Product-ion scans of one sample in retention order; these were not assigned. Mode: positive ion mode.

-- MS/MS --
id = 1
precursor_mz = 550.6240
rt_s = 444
| m/z | int |
| :-: | :-: |
| 550.631 | 100 |
| 298.348 | 10 |
| 299.352 | 2 |
| 296.333 | 1 |
| 548.612 | 1 |

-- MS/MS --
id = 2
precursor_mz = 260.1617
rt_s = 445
| m/z | int |
| :-: | :-: |
| 175.062 | 100 |
| 159.061 | 91 |
| 147.065 | 57 |
| 188.066 | 50 |
| 176.067 | 42 |
| 258.162 | 39 |
| 187.060 | 36 |
| 133.053 | 29 |
| 134.989 | 26 |
| 233.880 | 26 |

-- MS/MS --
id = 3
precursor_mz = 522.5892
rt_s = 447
| m/z | int |
| :-: | :-: |
| 522.595 | 100 |
| 298.344 | 14 |
| 270.315 | 11 |
| 299.346 | 2 |
| 271.321 | 2 |
| 288.191 | 1 |
| 497.269 | 1 |
| 502.899 | 1 |
| 371.330 | 1 |
| 483.381 | 1 |

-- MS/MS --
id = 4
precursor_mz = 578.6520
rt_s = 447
| m/z | int |
| :-: | :-: |
| 578.658 | 100 |
| 497.274 | 13 |
| 326.375 | 8 |
| 298.348 | 6 |
| 307.115 | 5 |
| 539.331 | 5 |
| 299.347 | 3 |
| 363.165 | 3 |
| 535.329 | 3 |
| 498.285 | 3 |

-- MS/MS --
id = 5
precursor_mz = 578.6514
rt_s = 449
| m/z | int |
| :-: | :-: |
| 578.657 | 100 |
| 497.269 | 19 |
| 298.351 | 6 |
| 326.370 | 4 |
| 498.267 | 4 |
| 539.321 | 3 |
| 575.410 | 3 |
| 364.166 | 3 |
| 548.454 | 3 |
| 363.176 | 3 |

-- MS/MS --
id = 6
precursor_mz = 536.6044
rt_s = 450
| m/z | int |
| :-: | :-: |
| 536.607 | 100 |
| 497.271 | 12 |
| 292.262 | 6 |
| 130.159 | 5 |
| 164.098 | 5 |
| 251.026 | 5 |
| 285.330 | 5 |
| 371.046 | 5 |
| 419.222 | 5 |
| 441.203 | 5 |

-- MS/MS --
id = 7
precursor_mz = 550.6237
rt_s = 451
| m/z | int |
| :-: | :-: |
| 550.629 | 100 |
| 298.347 | 12 |
| 299.349 | 2 |
| 296.329 | 1 |
| 548.609 | 1 |

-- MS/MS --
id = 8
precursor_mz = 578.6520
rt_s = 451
| m/z | int |
| :-: | :-: |
| 578.658 | 100 |
| 326.378 | 10 |
| 298.340 | 4 |
| 363.170 | 3 |
| 575.412 | 2 |
| 576.385 | 2 |
| 307.103 | 2 |
| 296.331 | 2 |
| 576.633 | 2 |
| 85.095 | 2 |

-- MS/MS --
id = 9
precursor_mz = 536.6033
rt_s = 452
| m/z | int |
| :-: | :-: |
| 536.610 | 100 |
| 284.326 | 14 |
| 533.353 | 9 |
| 298.342 | 8 |
| 373.162 | 6 |
| 379.319 | 6 |
| 254.066 | 6 |
| 285.342 | 6 |
| 299.351 | 6 |
| 166.015 | 6 |

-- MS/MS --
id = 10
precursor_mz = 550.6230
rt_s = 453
| m/z | int |
| :-: | :-: |
| 298.347 | 100 |
| 299.352 | 20 |
| 296.331 | 6 |
| 548.613 | 5 |
| 497.275 | 5 |

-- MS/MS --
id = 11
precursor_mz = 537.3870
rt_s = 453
| m/z | int |
| :-: | :-: |
| 369.208 | 100 |
| 284.325 | 69 |
| 298.349 | 65 |
| 370.434 | 52 |
| 149.138 | 48 |
| 370.226 | 46 |
| 497.272 | 46 |
| 499.375 | 46 |
| 107.090 | 44 |
| 535.355 | 44 |

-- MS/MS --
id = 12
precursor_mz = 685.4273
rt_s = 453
| m/z | int |
| :-: | :-: |
| 685.437 | 100 |
| 415.253 | 2 |
| 313.290 | 2 |
| 395.681 | 2 |
| 551.356 | 2 |
| 608.397 | 2 |
| 617.513 | 2 |
| 311.307 | 2 |
| 397.344 | 2 |
| 496.261 | 2 |

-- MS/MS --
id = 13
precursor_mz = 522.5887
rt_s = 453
| m/z | int |
| :-: | :-: |
| 522.595 | 100 |
| 298.346 | 10 |
| 268.302 | 7 |
| 270.319 | 6 |
| 271.326 | 4 |
| 253.193 | 3 |
| 260.192 | 3 |
| 107.083 | 2 |
| 520.737 | 2 |
| 519.342 | 2 |

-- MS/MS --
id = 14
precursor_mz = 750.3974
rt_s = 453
| m/z | int |
| :-: | :-: |
| 709.379 | 100 |
| 711.382 | 38 |
| 710.388 | 38 |
| 712.376 | 21 |
| 693.346 | 13 |
| 694.348 | 6 |
| 521.217 | 5 |
| 441.289 | 4 |
| 695.350 | 4 |
| 269.085 | 3 |

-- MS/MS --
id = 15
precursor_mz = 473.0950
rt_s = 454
| m/z | int |
| :-: | :-: |
| 172.116 | 100 |
| 116.052 | 21 |
| 173.121 | 14 |
| 307.115 | 12 |
| 363.171 | 12 |
| 297.254 | 12 |
| 471.115 | 11 |
| 120.080 | 10 |
| 210.080 | 10 |
| 433.358 | 9 |

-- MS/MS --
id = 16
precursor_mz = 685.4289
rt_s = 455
| m/z | int |
| :-: | :-: |
| 685.437 | 100 |
| 496.261 | 1 |
| 665.468 | 1 |
| 497.300 | 1 |
| 224.042 | 1 |
| 664.482 | 1 |
| 499.432 | 1 |
| 295.224 | 1 |
| 547.546 | 1 |
| 440.212 | 1 |

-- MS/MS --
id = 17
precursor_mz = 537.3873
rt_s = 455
| m/z | int |
| :-: | :-: |
| 369.208 | 100 |
| 524.701 | 57 |
| 450.874 | 48 |

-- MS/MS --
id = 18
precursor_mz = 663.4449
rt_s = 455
| m/z | int |
| :-: | :-: |
| 495.267 | 100 |
| 551.327 | 84 |
| 439.202 | 43 |
| 496.267 | 42 |
| 552.332 | 32 |
| 607.391 | 26 |
| 383.139 | 26 |
| 440.204 | 20 |
| 608.390 | 15 |
| 327.075 | 10 |

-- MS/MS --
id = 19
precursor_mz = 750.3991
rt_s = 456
| m/z | int |
| :-: | :-: |
| 709.378 | 100 |
| 711.384 | 40 |
| 710.380 | 29 |
| 88.111 | 25 |
| 654.318 | 10 |
| 448.157 | 8 |
| 197.022 | 7 |
| 655.307 | 7 |
| 429.201 | 7 |
| 712.391 | 7 |

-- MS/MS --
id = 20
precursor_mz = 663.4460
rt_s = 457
| m/z | int |
| :-: | :-: |
| 495.263 | 100 |
| 551.329 | 67 |
| 439.201 | 51 |
| 383.141 | 39 |
| 552.332 | 26 |
| 496.268 | 22 |
| 607.389 | 19 |
| 608.397 | 13 |
| 384.148 | 10 |
| 440.207 | 8 |

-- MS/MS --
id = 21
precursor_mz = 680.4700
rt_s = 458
| m/z | int |
| :-: | :-: |
| 495.262 | 100 |
| 551.329 | 69 |
| 439.203 | 54 |
| 607.389 | 47 |
| 496.271 | 36 |
| 608.387 | 26 |
| 663.454 | 23 |
| 383.141 | 21 |
| 440.201 | 19 |
| 678.399 | 16 |

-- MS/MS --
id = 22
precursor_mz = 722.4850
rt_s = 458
| m/z | int |
| :-: | :-: |
| 685.442 | 100 |
| 495.265 | 78 |
| 607.388 | 71 |
| 551.330 | 51 |
| 439.203 | 32 |
| 608.385 | 31 |
| 552.329 | 30 |
| 440.209 | 19 |
| 496.270 | 18 |
| 383.143 | 16 |

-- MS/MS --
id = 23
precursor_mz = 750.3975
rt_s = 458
| m/z | int |
| :-: | :-: |
| 709.377 | 100 |
| 710.378 | 61 |
| 88.108 | 46 |
| 711.362 | 34 |
| 712.383 | 27 |
| 89.110 | 14 |
| 416.774 | 11 |
| 653.324 | 10 |
| 522.237 | 10 |
| 266.207 | 9 |

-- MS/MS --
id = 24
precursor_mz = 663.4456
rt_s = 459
| m/z | int |
| :-: | :-: |
| 495.264 | 100 |
| 551.328 | 63 |
| 439.203 | 54 |
| 383.141 | 42 |
| 496.268 | 28 |
| 607.391 | 25 |
| 552.334 | 21 |
| 440.210 | 13 |
| 384.144 | 12 |
| 608.390 | 12 |

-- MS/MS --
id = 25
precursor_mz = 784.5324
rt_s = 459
| m/z | int |
| :-: | :-: |
| 122.096 | 100 |
| 124.088 | 19 |
| 123.094 | 15 |
| 551.326 | 13 |
| 607.398 | 7 |
| 495.266 | 6 |
| 439.206 | 6 |
| 608.395 | 4 |
| 404.400 | 4 |
| 664.447 | 4 |

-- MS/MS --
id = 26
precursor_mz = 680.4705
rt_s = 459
| m/z | int |
| :-: | :-: |
| 495.261 | 100 |
| 607.384 | 91 |
| 551.323 | 53 |
| 608.390 | 51 |
| 439.202 | 47 |
| 552.331 | 44 |
| 663.458 | 32 |
| 496.267 | 23 |
| 440.212 | 22 |
| 664.468 | 18 |

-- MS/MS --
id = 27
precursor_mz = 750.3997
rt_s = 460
| m/z | int |
| :-: | :-: |
| 709.378 | 100 |
| 711.379 | 47 |
| 710.379 | 32 |
| 712.416 | 13 |
| 693.348 | 9 |
| 579.637 | 9 |
| 161.148 | 7 |
| 654.328 | 7 |
| 88.111 | 7 |
| 334.043 | 6 |

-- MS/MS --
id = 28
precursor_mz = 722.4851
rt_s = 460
| m/z | int |
| :-: | :-: |
| 685.434 | 100 |
| 495.270 | 62 |
| 551.335 | 53 |
| 607.391 | 26 |
| 663.454 | 22 |
| 439.215 | 19 |
| 552.320 | 14 |
| 496.258 | 13 |
| 686.431 | 11 |
| 440.207 | 10 |

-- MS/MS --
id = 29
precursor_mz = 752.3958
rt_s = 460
| m/z | int |
| :-: | :-: |
| 709.378 | 100 |
| 710.385 | 60 |
| 711.377 | 41 |
| 712.385 | 15 |
| 88.111 | 10 |
| 685.437 | 7 |
| 489.186 | 6 |
| 695.360 | 6 |
| 506.192 | 5 |
| 87.088 | 5 |

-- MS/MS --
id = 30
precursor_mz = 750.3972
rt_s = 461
| m/z | int |
| :-: | :-: |
| 709.383 | 100 |
| 711.381 | 47 |
| 710.385 | 41 |
| 712.373 | 18 |
| 693.349 | 9 |
| 388.210 | 5 |
| 88.106 | 5 |
| 653.326 | 4 |
| 694.350 | 4 |
| 685.434 | 4 |

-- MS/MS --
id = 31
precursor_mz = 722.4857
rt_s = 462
| m/z | int |
| :-: | :-: |
| 685.437 | 100 |
| 551.325 | 38 |
| 495.265 | 30 |
| 607.390 | 25 |
| 686.436 | 11 |
| 553.330 | 10 |
| 439.212 | 10 |
| 497.270 | 9 |
| 608.403 | 9 |
| 663.451 | 8 |

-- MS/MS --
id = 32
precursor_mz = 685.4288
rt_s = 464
| m/z | int |
| :-: | :-: |
| 685.435 | 100 |
| 552.314 | 2 |
| 617.490 | 1 |
| 606.349 | 1 |
| 261.177 | 1 |
| 335.244 | 1 |
| 151.153 | 1 |
| 272.021 | 1 |
| 515.355 | 1 |
| 441.178 | 1 |

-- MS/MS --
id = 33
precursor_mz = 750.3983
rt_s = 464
| m/z | int |
| :-: | :-: |
| 709.378 | 100 |
| 710.384 | 48 |
| 711.378 | 41 |
| 712.381 | 16 |
| 693.347 | 15 |
| 88.110 | 6 |
| 695.378 | 4 |
| 387.206 | 3 |
| 631.425 | 3 |
| 653.329 | 3 |

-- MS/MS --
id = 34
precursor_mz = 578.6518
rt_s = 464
| m/z | int |
| :-: | :-: |
| 578.656 | 100 |
| 298.347 | 12 |
| 326.372 | 7 |
| 575.409 | 4 |
| 116.049 | 3 |
| 576.410 | 3 |
| 410.138 | 3 |
| 314.181 | 3 |
| 412.154 | 3 |
| 327.366 | 3 |

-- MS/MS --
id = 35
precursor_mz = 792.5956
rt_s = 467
| m/z | int |
| :-: | :-: |
| 130.158 | 100 |
| 260.165 | 59 |
| 131.165 | 21 |
| 261.172 | 17 |
| 167.101 | 6 |
| 436.282 | 6 |
| 553.382 | 5 |
| 220.063 | 5 |
| 104.996 | 5 |
| 313.177 | 4 |

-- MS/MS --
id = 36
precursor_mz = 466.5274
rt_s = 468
| m/z | int |
| :-: | :-: |
| 214.248 | 100 |
| 299.346 | 34 |
| 374.284 | 22 |
| 368.351 | 21 |
| 383.402 | 21 |
| 242.288 | 20 |
| 454.807 | 19 |
| 212.247 | 17 |
| 463.322 | 15 |
| 464.146 | 15 |

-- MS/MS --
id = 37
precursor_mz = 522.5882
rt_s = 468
| m/z | int |
| :-: | :-: |
| 519.374 | 100 |
| 270.316 | 84 |
| 481.349 | 81 |
| 520.577 | 76 |
| 497.326 | 67 |
| 244.207 | 47 |
| 163.120 | 45 |
| 479.374 | 43 |
| 272.326 | 41 |
| 298.354 | 41 |

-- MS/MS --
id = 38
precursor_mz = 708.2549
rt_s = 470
| m/z | int |
| :-: | :-: |
| 667.235 | 100 |
| 669.230 | 36 |
| 668.235 | 29 |
| 299.025 | 11 |
| 333.058 | 9 |
| 385.077 | 8 |
| 651.209 | 8 |
| 670.248 | 8 |
| 383.080 | 7 |
| 433.120 | 6 |

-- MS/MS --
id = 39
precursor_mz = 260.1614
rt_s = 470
| m/z | int |
| :-: | :-: |
| 260.163 | 100 |
| 175.061 | 31 |
| 147.067 | 20 |
| 159.067 | 10 |
| 188.068 | 9 |
| 133.048 | 8 |
| 148.073 | 8 |
| 129.071 | 8 |
| 198.079 | 7 |
| 89.080 | 6 |

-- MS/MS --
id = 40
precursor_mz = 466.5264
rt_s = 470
| m/z | int |
| :-: | :-: |
| 438.014 | 100 |
| 296.335 | 86 |
| 298.352 | 81 |
| 152.150 | 77 |
| 463.310 | 77 |
| 299.350 | 74 |
| 243.291 | 67 |
| 464.798 | 63 |
| 203.153 | 56 |
| 156.138 | 53 |

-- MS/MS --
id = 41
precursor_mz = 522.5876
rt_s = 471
| m/z | int |
| :-: | :-: |
| 522.591 | 100 |
| 270.320 | 14 |
| 481.341 | 14 |
| 298.347 | 8 |
| 390.411 | 7 |
| 177.109 | 7 |
| 501.357 | 6 |
| 334.124 | 6 |
| 483.297 | 6 |
| 520.475 | 6 |

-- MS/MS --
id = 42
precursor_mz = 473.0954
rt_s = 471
| m/z | int |
| :-: | :-: |
| 172.114 | 100 |
| 471.351 | 21 |
| 116.047 | 16 |
| 473.101 | 9 |
| 121.102 | 9 |
| 431.317 | 9 |
| 173.124 | 9 |
| 137.100 | 8 |
| 470.781 | 8 |
| 267.144 | 7 |

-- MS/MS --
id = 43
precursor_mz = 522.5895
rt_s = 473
| m/z | int |
| :-: | :-: |
| 298.347 | 100 |
| 479.247 | 89 |
| 299.346 | 86 |
| 483.507 | 78 |
| 520.481 | 76 |
| 330.847 | 73 |
| 399.290 | 73 |
| 270.315 | 68 |
| 519.342 | 68 |
| 272.199 | 62 |

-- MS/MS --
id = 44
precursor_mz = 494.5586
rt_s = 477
| m/z | int |
| :-: | :-: |
| 494.562 | 100 |
| 270.309 | 12 |
| 492.552 | 7 |
| 242.288 | 6 |
| 491.333 | 5 |
| 268.301 | 4 |
| 165.145 | 4 |
| 298.349 | 3 |
| 436.228 | 3 |
| 240.258 | 3 |

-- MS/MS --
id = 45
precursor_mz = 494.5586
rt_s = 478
| m/z | int |
| :-: | :-: |
| 494.564 | 100 |
| 270.314 | 6 |
| 298.348 | 5 |
| 271.319 | 3 |
| 242.283 | 3 |
| 268.298 | 2 |
| 442.682 | 2 |
| 492.721 | 1 |
| 370.949 | 1 |
| 299.334 | 1 |

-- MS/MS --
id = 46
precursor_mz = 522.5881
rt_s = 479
| m/z | int |
| :-: | :-: |
| 522.588 | 100 |
| 270.314 | 20 |
| 298.342 | 12 |
| 481.350 | 9 |
| 520.575 | 9 |
| 190.167 | 8 |
| 474.315 | 8 |
| 240.268 | 7 |
| 519.428 | 7 |
| 272.315 | 7 |

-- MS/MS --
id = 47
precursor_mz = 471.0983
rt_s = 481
| m/z | int |
| :-: | :-: |
| 172.111 | 100 |
| 469.356 | 31 |
| 471.098 | 17 |
| 116.053 | 17 |
| 451.414 | 14 |
| 287.189 | 13 |
| 269.022 | 12 |
| 174.051 | 12 |
| 287.034 | 12 |
| 211.189 | 10 |

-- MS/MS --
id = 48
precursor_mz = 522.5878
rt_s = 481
| m/z | int |
| :-: | :-: |
| 522.594 | 100 |
| 298.345 | 20 |
| 270.316 | 16 |
| 520.574 | 14 |
| 259.181 | 3 |
| 296.333 | 3 |
| 481.408 | 3 |
| 269.293 | 2 |
| 271.316 | 2 |
| 114.087 | 2 |

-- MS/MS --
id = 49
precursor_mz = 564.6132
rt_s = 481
| m/z | int |
| :-: | :-: |
| 564.617 | 100 |
| 298.346 | 35 |
| 521.368 | 8 |
| 539.446 | 8 |
| 296.332 | 7 |
| 443.432 | 7 |
| 505.345 | 7 |
| 561.349 | 7 |
| 447.252 | 7 |
| 267.265 | 6 |

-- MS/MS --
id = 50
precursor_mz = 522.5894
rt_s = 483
| m/z | int |
| :-: | :-: |
| 522.595 | 100 |
| 298.345 | 11 |
| 270.315 | 7 |
| 520.580 | 6 |
| 271.316 | 3 |
| 299.351 | 1 |
| 268.291 | 1 |
| 296.331 | 1 |
| 500.405 | 1 |
| 491.854 | 1 |

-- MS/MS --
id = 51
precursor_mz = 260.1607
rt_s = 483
| m/z | int |
| :-: | :-: |
| 175.064 | 100 |
| 159.067 | 43 |
| 147.065 | 39 |
| 188.068 | 33 |
| 230.867 | 29 |
| 102.045 | 24 |
| 243.152 | 23 |
| 257.266 | 23 |
| 186.102 | 22 |
| 187.051 | 22 |

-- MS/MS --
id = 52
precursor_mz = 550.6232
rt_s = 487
| m/z | int |
| :-: | :-: |
| 550.630 | 100 |
| 298.347 | 11 |
| 299.349 | 3 |
| 296.334 | 1 |
| 548.606 | 1 |

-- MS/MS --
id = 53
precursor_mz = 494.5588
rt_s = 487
| m/z | int |
| :-: | :-: |
| 494.564 | 100 |
| 270.311 | 13 |
| 242.286 | 7 |
| 298.348 | 6 |
| 271.319 | 4 |
| 243.290 | 3 |
| 268.301 | 1 |
| 240.270 | 1 |
| 299.353 | 1 |
| 272.314 | 1 |

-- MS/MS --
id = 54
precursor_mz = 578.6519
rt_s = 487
| m/z | int |
| :-: | :-: |
| 578.658 | 100 |
| 298.348 | 4 |
| 326.379 | 3 |
| 130.160 | 2 |
| 299.345 | 2 |
| 362.369 | 2 |
| 576.416 | 2 |
| 525.957 | 1 |
| 575.421 | 1 |
| 296.328 | 1 |

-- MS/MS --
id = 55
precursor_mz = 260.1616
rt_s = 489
| m/z | int |
| :-: | :-: |
| 146.060 | 100 |
| 175.062 | 91 |
| 188.073 | 91 |
| 258.146 | 80 |
| 189.078 | 62 |
| 172.075 | 52 |
| 121.959 | 51 |
| 134.057 | 49 |
| 218.118 | 48 |
| 159.070 | 46 |

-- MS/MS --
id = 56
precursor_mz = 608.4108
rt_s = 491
| m/z | int |
| :-: | :-: |
| 608.418 | 100 |
| 283.275 | 7 |
| 334.066 | 7 |
| 606.697 | 6 |
| 333.065 | 5 |
| 164.147 | 4 |
| 537.258 | 4 |
| 479.255 | 4 |
| 165.088 | 4 |
| 275.099 | 4 |

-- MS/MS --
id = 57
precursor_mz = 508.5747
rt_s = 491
| m/z | int |
| :-: | :-: |
| 508.581 | 100 |
| 270.308 | 9 |
| 256.287 | 8 |
| 469.389 | 7 |
| 284.323 | 6 |
| 172.106 | 6 |
| 298.349 | 5 |
| 287.175 | 4 |
| 421.235 | 4 |
| 311.802 | 4 |

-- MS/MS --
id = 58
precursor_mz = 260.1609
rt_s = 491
| m/z | int |
| :-: | :-: |
| 260.163 | 100 |
| 175.061 | 25 |
| 174.051 | 17 |
| 186.058 | 16 |
| 188.063 | 13 |
| 176.067 | 11 |
| 116.049 | 10 |
| 189.079 | 10 |
| 119.069 | 10 |
| 148.065 | 9 |

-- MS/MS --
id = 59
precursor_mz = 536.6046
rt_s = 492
| m/z | int |
| :-: | :-: |
| 536.612 | 100 |
| 284.330 | 11 |
| 298.343 | 4 |
| 130.159 | 3 |
| 302.153 | 3 |
| 428.435 | 2 |
| 270.312 | 2 |
| 332.146 | 2 |
| 506.407 | 2 |
| 533.398 | 2 |

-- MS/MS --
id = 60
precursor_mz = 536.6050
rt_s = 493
| m/z | int |
| :-: | :-: |
| 298.346 | 100 |
| 284.329 | 84 |
| 534.599 | 28 |
| 285.328 | 26 |
| 299.352 | 22 |
| 270.314 | 14 |
| 356.424 | 14 |
| 313.369 | 13 |
| 268.291 | 12 |
| 300.361 | 12 |

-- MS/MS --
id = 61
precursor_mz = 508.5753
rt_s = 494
| m/z | int |
| :-: | :-: |
| 284.327 | 100 |
| 505.331 | 62 |
| 254.280 | 46 |
| 298.351 | 40 |
| 287.180 | 37 |
| 256.299 | 31 |
| 466.256 | 28 |
| 469.384 | 23 |
| 270.311 | 22 |
| 274.803 | 22 |

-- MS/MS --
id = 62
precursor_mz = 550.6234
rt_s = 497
| m/z | int |
| :-: | :-: |
| 550.630 | 100 |
| 298.348 | 15 |
| 548.613 | 3 |
| 299.351 | 3 |
| 296.330 | 2 |

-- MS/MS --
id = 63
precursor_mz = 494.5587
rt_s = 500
| m/z | int |
| :-: | :-: |
| 494.565 | 100 |
| 270.314 | 13 |
| 298.347 | 7 |
| 242.277 | 5 |
| 271.322 | 2 |
| 299.351 | 2 |
| 466.311 | 2 |
| 240.269 | 1 |
| 310.947 | 1 |
| 437.228 | 1 |

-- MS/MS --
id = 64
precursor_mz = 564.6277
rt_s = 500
| m/z | int |
| :-: | :-: |
| 298.342 | 100 |
| 267.269 | 40 |
| 562.638 | 39 |
| 310.333 | 22 |
| 299.349 | 17 |
| 83.084 | 15 |
| 547.188 | 15 |
| 298.178 | 14 |
| 312.351 | 12 |
| 516.310 | 12 |

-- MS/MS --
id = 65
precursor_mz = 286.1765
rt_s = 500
| m/z | int |
| :-: | :-: |
| 175.063 | 100 |
| 186.054 | 78 |
| 284.330 | 19 |
| 188.070 | 18 |
| 284.191 | 18 |
| 201.060 | 16 |
| 188.142 | 15 |
| 202.086 | 14 |
| 228.154 | 14 |
| 187.068 | 13 |

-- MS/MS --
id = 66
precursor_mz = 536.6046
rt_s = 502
| m/z | int |
| :-: | :-: |
| 284.330 | 100 |
| 298.345 | 43 |
| 299.341 | 24 |
| 296.340 | 18 |
| 534.589 | 16 |
| 285.340 | 14 |
| 397.788 | 14 |
| 149.138 | 13 |
| 331.729 | 12 |
| 533.343 | 11 |

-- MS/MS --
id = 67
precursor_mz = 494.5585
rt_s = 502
| m/z | int |
| :-: | :-: |
| 270.319 | 100 |
| 242.283 | 95 |
| 271.316 | 75 |
| 298.345 | 50 |
| 83.049 | 21 |
| 492.958 | 16 |
| 492.348 | 15 |
| 478.531 | 15 |
| 268.297 | 10 |

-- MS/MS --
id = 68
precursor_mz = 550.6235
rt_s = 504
| m/z | int |
| :-: | :-: |
| 550.625 | 100 |
| 298.348 | 17 |
| 299.352 | 3 |
| 548.609 | 2 |
| 296.331 | 2 |

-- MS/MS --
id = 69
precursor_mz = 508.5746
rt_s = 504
| m/z | int |
| :-: | :-: |
| 508.576 | 100 |
| 284.335 | 21 |
| 256.296 | 10 |
| 143.075 | 8 |
| 471.377 | 8 |
| 285.321 | 8 |
| 469.386 | 7 |
| 483.494 | 7 |
| 298.348 | 6 |
| 272.263 | 6 |

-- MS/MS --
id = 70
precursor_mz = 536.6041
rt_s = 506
| m/z | int |
| :-: | :-: |
| 284.334 | 100 |
| 298.347 | 83 |
| 495.364 | 19 |
| 534.361 | 17 |
| 522.105 | 16 |
| 298.872 | 16 |
| 497.397 | 16 |
| 534.838 | 15 |
| 354.153 | 14 |
| 475.899 | 14 |

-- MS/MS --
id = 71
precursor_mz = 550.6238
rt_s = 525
| m/z | int |
| :-: | :-: |
| 88.022 | 100 |
| 97.027 | 91 |
| 125.985 | 76 |
| 79.016 | 66 |
| 143.995 | 53 |
| 84.959 | 34 |
| 162.005 | 26 |
| 519.007 | 25 |
| 510.004 | 22 |
| 550.628 | 17 |

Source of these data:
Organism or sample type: Pseudomonas aeruginosa
Instrument: microTOF LC
Study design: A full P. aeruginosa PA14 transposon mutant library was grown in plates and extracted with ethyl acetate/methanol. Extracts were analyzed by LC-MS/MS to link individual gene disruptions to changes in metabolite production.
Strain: PA14
Extract: ethyl acetate/methanol
Genotype: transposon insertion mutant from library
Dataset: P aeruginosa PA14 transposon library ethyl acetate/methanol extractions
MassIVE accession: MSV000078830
